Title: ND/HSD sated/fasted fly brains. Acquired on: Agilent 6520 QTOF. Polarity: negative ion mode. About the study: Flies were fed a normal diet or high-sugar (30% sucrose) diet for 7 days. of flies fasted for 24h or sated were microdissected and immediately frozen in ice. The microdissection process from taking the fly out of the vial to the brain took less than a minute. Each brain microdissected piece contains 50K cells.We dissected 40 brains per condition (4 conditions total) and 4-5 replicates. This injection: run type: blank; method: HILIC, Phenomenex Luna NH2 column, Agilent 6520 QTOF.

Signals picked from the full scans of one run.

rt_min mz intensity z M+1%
8.44 285.042 1.1e3 - -
8.44 388.812 5.7e2 - -
8.44 727.993 5.7e2 - -
8.45 209.933 7.0e2 - -
8.47 233.924 1.3e3 - -
8.47 235.181 1.0e3 - -
8.47 241.218 5.2e2 - -
8.47 272.882 5.2e2 - -
8.49 606.002 5.2e2 - -
8.50 807.995 7.9e2 - -
8.52 255.020 5.4e2 - -
8.54 198.955 7.6e2 - -
8.54 138.019 5.8e2 - -
8.55 310.896 1.1e3 - -
8.55 227.201 9.6e2 - -
8.55 196.901 7.2e2 - -
8.55 140.938 5.2e2 - -
8.57 256.234 7.6e2 - -
8.57 396.853 5.3e2 - -
8.59 287.910 7.9e2 - -
8.60 174.057 6.8e2 - -
8.60 364.886 5.7e2 - -
8.60 168.963 5.4e2 - -
8.62 253.020 8.6e2 - -
8.62 352.855 8.1e2 - -
8.62 205.157 7.4e2 - -
8.62 386.817 5.9e2 - -
8.62 130.991 5.2e2 - -
8.64 177.039 1.2e3 - -
8.64 263.050 5.2e2 - -
8.65 358.876 6.7e2 - -
8.65 173.077 6.4e2 - -
8.67 150.935 8.9e2 - -
8.67 325.027 5.7e2 - -
8.67 230.914 5.6e2 - -
8.67 257.047 5.4e2 - -
8.69 285.047 9.9e2 - -
8.69 152.932 8.0e2 - -
8.70 152.936 8.2e2 - -
8.70 605.997 6.1e2 - -
8.72 192.071 5.2e2 - -
8.74 261.055 8.8e2 - -
8.74 227.199 8.8e2 - -
8.74 274.881 5.6e2 - -
8.75 137.934 7.3e2 - -
8.77 241.214 6.1e2 - -
8.77 293.887 5.8e2 - -
8.77 330.982 5.2e2 - -
8.79 214.915 8.8e2 - -
8.79 337.899 7.9e2 - -
8.80 1031.982 1.2e3 - -
8.80 794.010 1.0e3 - -
8.80 112.981 7.0e2 - -
8.80 388.819 6.8e2 - -
8.80 335.900 6.6e2 - -
8.80 119.135 5.5e2 - -
8.84 265.150 5.3e2 - -
8.84 158.948 5.2e2 - -
8.85 333.134 5.4e2 - -
8.87 294.889 6.2e2 - -
8.89 120.040 7.8e2 - -
8.89 287.910 7.4e2 - -
8.89 364.892 5.9e2 - -
8.89 152.936 5.3e2 - -
8.89 350.860 5.3e2 - -
8.90 138.939 1.3e3 - -
8.90 230.987 6.7e2 - -
8.90 209.931 6.1e2 - -
8.90 881.025 5.4e2 - -
8.92 354.849 6.2e2 - -
8.94 174.056 5.5e2 - -
8.94 255.022 5.3e2 - -
8.95 212.909 6.5e2 - -
8.95 388.812 6.5e2 - -
8.97 1015.974 6.6e2 - -
8.99 241.218 6.3e2 - -
8.99 417.074 5.9e2 - -
9.00 215.040 6.2e2 - -
9.04 61.989 8.9e2 - -
9.04 1015.985 7.3e2 - -
9.04 137.935 7.2e2 - -
9.07 205.160 5.6e2 - -
9.09 230.985 5.7e2 - -
9.12 129.092 9.3e2 - -
9.14 270.210 5.4e2 - -
9.15 140.937 7.0e2 - -
9.17 150.940 6.9e2 - -
9.19 192.070 5.8e2 - -
9.20 220.888 5.7e2 - -
9.22 186.973 9.8e2 - -
9.22 256.235 7.2e2 - -
9.22 158.950 6.3e2 - -
9.22 313.927 6.2e2 - -
9.24 354.856 7.0e2 - -
9.24 241.217 6.6e2 - -
9.29 285.042 8.5e2 - -
9.30 177.040 1.1e3 - -
9.30 261.057 1.0e3 - -
9.30 794.010 7.6e2 - -
9.30 1015.987 7.2e2 - -
9.30 706.994 5.4e2 - -
9.30 205.158 5.2e2 - -
9.32 212.074 5.4e2 - -
9.35 214.915 9.7e2 - -
9.35 230.916 7.4e2 - -
9.35 358.876 6.1e2 - -
9.35 281.247 6.0e2 - -
9.37 287.912 1.0e3 - -
9.37 388.815 6.7e2 - -
9.39 310.897 1.2e3 - -
9.39 280.983 5.9e2 - -
9.40 287.908 6.4e2 - -
9.42 199.169 8.9e2 - -
9.42 112.985 5.2e2 - -
9.44 212.909 8.4e2 - -
9.44 209.069 6.2e2 - -
9.45 115.077 1.1e3 - -
9.45 235.180 9.2e2 - -
9.45 1030.004 8.8e2 - -
9.45 150.937 7.2e2 - -
9.45 354.848 6.1e2 - -
9.45 330.982 5.8e2 - -
9.45 386.819 5.5e2 - -
9.47 256.235 7.4e2 - -
9.47 129.091 6.9e2 - -
9.47 271.083 5.7e2 - -
9.47 272.884 5.3e2 - -
9.49 227.200 8.8e2 - -
9.49 216.921 6.7e2 - -
9.49 195.941 6.4e2 - -
9.50 285.047 1.2e3 - -
9.52 177.038 9.4e2 - -
9.52 173.078 6.0e2 - -
9.52 261.056 5.7e2 - -
9.55 209.934 7.1e2 - -
9.55 205.158 6.2e2 - -
9.57 268.899 5.2e2 - -
9.59 216.916 5.4e2 - -
9.60 212.914 7.9e2 - -
9.60 212.072 6.2e2 - -
9.62 130.992 6.4e2 - -
9.65 198.958 6.7e2 - -
9.67 209.069 7.4e2 - -
9.69 216.921 7.1e2 - -
9.70 364.888 1.2e3 - -
9.72 114.926 1.0e3 - -
9.72 294.892 7.0e2 - -
9.72 293.892 6.5e2 - -
9.72 281.248 6.2e2 - -
9.72 354.854 5.7e2 - -
9.74 198.911 5.8e2 - -
9.77 230.915 8.6e2 - -
9.77 212.913 7.7e2 - -
9.77 257.042 6.2e2 - -
9.79 253.016 8.6e2 - -
9.80 253.020 8.1e2 - -
9.80 294.894 7.1e2 - -
9.82 255.024 5.7e2 - -
9.82 174.059 5.3e2 - -
9.84 137.936 5.6e2 - -
9.85 214.915 9.8e2 - -
9.85 138.019 6.8e2 - -
9.85 330.978 5.3e2 - -
9.87 354.850 7.1e2 - -
9.87 370.869 5.8e2 - -
9.89 150.939 7.3e2 - -
9.89 261.055 5.7e2 - -
9.90 285.044 8.2e2 - -
9.90 330.983 5.7e2 - -
9.90 314.923 5.3e2 - -
9.92 192.953 6.4e2 - -
9.94 325.019 1.0e3 - -
9.94 230.919 6.9e2 - -
9.94 327.014 5.6e2 - -
9.95 366.885 7.4e2 - -
9.95 264.158 5.5e2 - -
9.97 1015.986 7.5e2 - -
9.97 261.058 6.6e2 - -
9.97 196.933 5.5e2 - -
9.99 158.948 5.8e2 - -
10.00 214.913 1.1e3 - -
10.02 140.940 6.4e2 - -
10.05 235.180 8.6e2 - -
10.05 150.935 7.7e2 - -
10.05 268.899 6.1e2 - -
10.05 230.986 5.8e2 - -
10.05 238.900 5.2e2 - -
10.09 258.922 1.1e3 - -
10.09 177.040 9.7e2 - -
10.09 174.059 7.6e2 - -
10.09 339.033 6.1e2 - -
10.10 254.902 1.0e3 - -
10.10 984.005 8.0e2 - -
10.12 272.880 5.2e2 - -
10.14 150.937 7.9e2 - -
10.14 137.936 5.4e2 - -
10.15 336.899 9.5e2 - -
10.15 198.959 7.9e2 - -
10.15 250.147 5.4e2 - -
10.17 152.936 1.0e3 - -
10.20 258.921 1.2e3 - -
10.20 352.859 7.7e2 - -
10.20 196.932 6.6e2 - -
10.24 287.908 8.1e2 - -
10.25 312.982 5.2e2 - -
10.27 255.026 7.1e2 - -
10.29 212.911 8.0e2 - -
10.29 807.991 7.1e2 - -
10.30 1015.984 1.3e3 - -
10.30 958.973 1.2e3 - -
10.30 1031.982 9.9e2 - -
10.30 997.014 8.0e2 - -
10.30 706.993 7.8e2 - -
10.30 235.182 7.3e2 - -
10.30 605.999 7.2e2 - -
10.32 209.069 5.5e2 - -
10.34 327.015 5.6e2 - -
10.37 94.981 1.3e3 - -
10.37 216.918 5.2e2 - -
10.40 214.916 1.0e3 - -
10.40 177.039 9.9e2 - -
10.40 227.202 7.9e2 - -
10.40 174.059 5.7e2 - -
10.45 325.018 9.2e2 - -
10.47 228.159 9.7e2 - -
10.47 293.888 5.9e2 - -
10.49 235.181 7.6e2 - -
10.49 186.971 7.1e2 - -
10.49 274.879 6.2e2 - -
10.50 270.881 1.3e3 - -
10.50 138.018 5.6e2 - -
10.50 198.963 5.5e2 - -
10.52 212.913 6.7e2 - -
10.52 241.213 5.9e2 - -
10.55 336.900 1.0e3 - -
10.55 214.911 9.1e2 - -
10.55 230.916 6.6e2 - -
10.57 339.037 6.5e2 - -
10.57 216.924 6.0e2 - -
10.57 386.813 5.3e2 - -
10.59 366.882 7.2e2 - -
10.59 958.973 6.1e2 - -
10.59 293.892 6.0e2 - -
10.62 150.938 8.5e2 - -
10.62 386.821 5.5e2 - -
10.64 120.039 7.0e2 - -
10.65 253.019 7.5e2 - -
10.65 285.048 7.1e2 - -
10.65 261.057 5.8e2 - -
10.69 177.037 8.3e2 - -
10.69 119.976 6.5e2 - -
10.70 216.919 5.6e2 - -
10.75 325.018 9.4e2 - -
10.75 121.029 9.0e2 - -
10.77 366.884 6.4e2 - -
10.79 968.005 6.1e2 - -
10.82 314.924 6.1e2 - -
10.84 208.071 1.1e3 - -
10.85 254.904 1.2e3 - -
10.85 220.887 8.1e2 - -
10.85 198.963 6.9e2 - -
10.85 339.031 6.2e2 - -
10.85 354.852 6.0e2 - -
10.85 212.909 5.4e2 - -
10.87 270.879 1.2e3 - -
10.89 214.915 9.5e2 - -
10.89 293.888 6.0e2 - -
10.89 174.059 5.8e2 - -
10.89 261.053 5.3e2 - -
10.92 192.901 1.1e3 - -
10.92 352.857 8.8e2 - -
10.92 121.031 7.7e2 - -
10.92 230.917 7.5e2 - -
10.92 274.881 6.8e2 - -
10.92 706.998 5.8e2 - -
10.94 294.896 7.0e2 - -
10.94 214.146 5.3e2 - -
10.95 158.950 6.2e2 - -
10.95 370.867 6.0e2 - -
10.95 293.893 5.8e2 - -
10.99 235.182 8.5e2 - -
10.99 177.038 8.3e2 - -
10.99 257.044 5.8e2 - -
11.00 270.928 6.1e2 - -
11.00 388.815 5.3e2 - -
11.04 249.031 9.9e2 - -
11.05 246.893 6.4e2 - -
11.07 230.915 8.1e2 - -
11.09 310.895 1.2e3 - -
11.10 293.890 5.8e2 - -
11.12 115.075 1.1e3 - -
11.12 150.939 8.0e2 - -
11.12 186.973 7.3e2 - -
11.14 968.002 9.5e2 - -
11.14 984.003 7.5e2 - -
11.14 794.003 6.2e2 - -
11.14 1031.979 5.7e2 - -
11.14 605.996 5.5e2 - -
11.17 294.894 6.3e2 - -
11.19 217.003 6.3e2 - -
11.19 354.850 6.1e2 - -
11.19 370.867 5.7e2 - -
11.24 192.903 1.1e3 - -
11.24 325.019 9.1e2 - -
11.25 192.952 5.6e2 - -
11.27 115.078 7.6e2 - -
11.29 235.181 7.8e2 - -
11.32 1015.988 7.5e2 - -
11.32 707.000 7.0e2 - -
11.32 261.055 5.6e2 - -
11.34 137.935 5.8e2 - -
11.37 258.918 1.1e3 - -
11.37 294.896 6.9e2 - -
11.39 234.923 1.3e3 - -
11.39 142.019 5.4e2 - -
11.40 196.904 5.6e2 - -
11.42 198.963 9.7e2 - -
11.42 208.070 7.4e2 - -
11.42 285.044 6.7e2 - -
11.42 196.931 6.4e2 - -
11.42 227.199 6.4e2 - -
11.45 253.022 6.1e2 - -
11.47 114.926 1.1e3 - -
11.47 233.042 9.5e2 - -
11.47 325.018 7.9e2 - -
11.47 156.987 7.6e2 - -
11.49 121.030 1.1e3 - -
11.49 150.938 7.8e2 - -
11.49 366.885 5.3e2 - -
11.50 198.906 6.2e2 - -
11.50 212.909 5.4e2 - -
11.52 285.098 1.1e3 - -
11.52 233.046 9.5e2 - -
11.52 249.026 8.7e2 - -
11.54 270.882 1.1e3 - -
11.54 214.917 8.7e2 - -
11.55 274.883 5.7e2 - -
11.57 156.983 7.0e2 - -
11.59 198.960 9.0e2 - -
11.60 115.076 9.0e2 - -
11.60 158.952 5.6e2 - -
11.60 268.897 5.3e2 - -
11.62 258.920 1.2e3 - -
11.62 270.931 5.5e2 - -
11.62 186.972 5.2e2 - -
11.64 352.864 7.9e2 - -
11.65 212.913 7.7e2 - -
11.65 208.071 7.3e2 - -
11.65 386.815 5.8e2 - -
11.69 193.053 8.3e2 - -
11.69 124.963 5.2e2 - -
11.70 233.043 1.1e3 - -
11.70 208.067 6.2e2 - -
11.70 293.888 5.9e2 - -
11.72 254.904 1.1e3 - -
11.72 294.892 8.6e2 - -
11.75 214.916 1.1e3 - -
11.75 216.919 6.0e2 - -
11.75 217.004 5.6e2 - -
11.77 336.901 1.2e3 - -
11.77 198.909 5.2e2 - -
11.79 152.937 1.0e3 - -
11.79 192.950 6.6e2 - -
11.79 138.018 5.8e2 - -
11.79 150.937 5.8e2 - -
11.80 230.919 6.8e2 - -
11.82 129.091 7.3e2 - -
11.82 174.060 5.2e2 - -
11.84 258.923 9.6e2 - -
11.87 352.857 7.5e2 - -
11.89 246.894 6.0e2 - -
11.89 227.202 5.7e2 - -
11.89 217.002 5.5e2 - -
11.90 208.068 6.4e2 - -
11.90 325.017 6.2e2 - -
11.90 244.905 5.8e2 - -
11.92 354.852 5.4e2 - -
11.95 220.889 5.8e2 - -
11.95 212.908 5.2e2 - -
11.97 285.101 7.1e2 - -
11.99 171.136 1.2e3 - -
11.99 276.942 8.8e2 - -
12.00 283.267 1.0e3 - -
12.00 208.072 7.6e2 - -
12.00 192.955 5.4e2 - -
12.04 247.045 9.6e2 - -
12.04 364.892 7.0e2 - -
12.04 350.863 5.4e2 - -
12.05 120.038 6.5e2 - -
12.07 388.814 5.7e2 - -
12.09 198.965 1.1e3 - -
12.09 208.068 7.5e2 - -
12.09 294.899 5.9e2 - -
12.10 210.924 1.3e3 - -
12.10 807.991 5.3e2 - -
12.12 152.938 7.3e2 - -
12.15 233.045 1.0e3 - -
12.15 186.972 6.5e2 - -
12.15 691.980 5.8e2 - -
12.17 214.924 8.5e2 - -
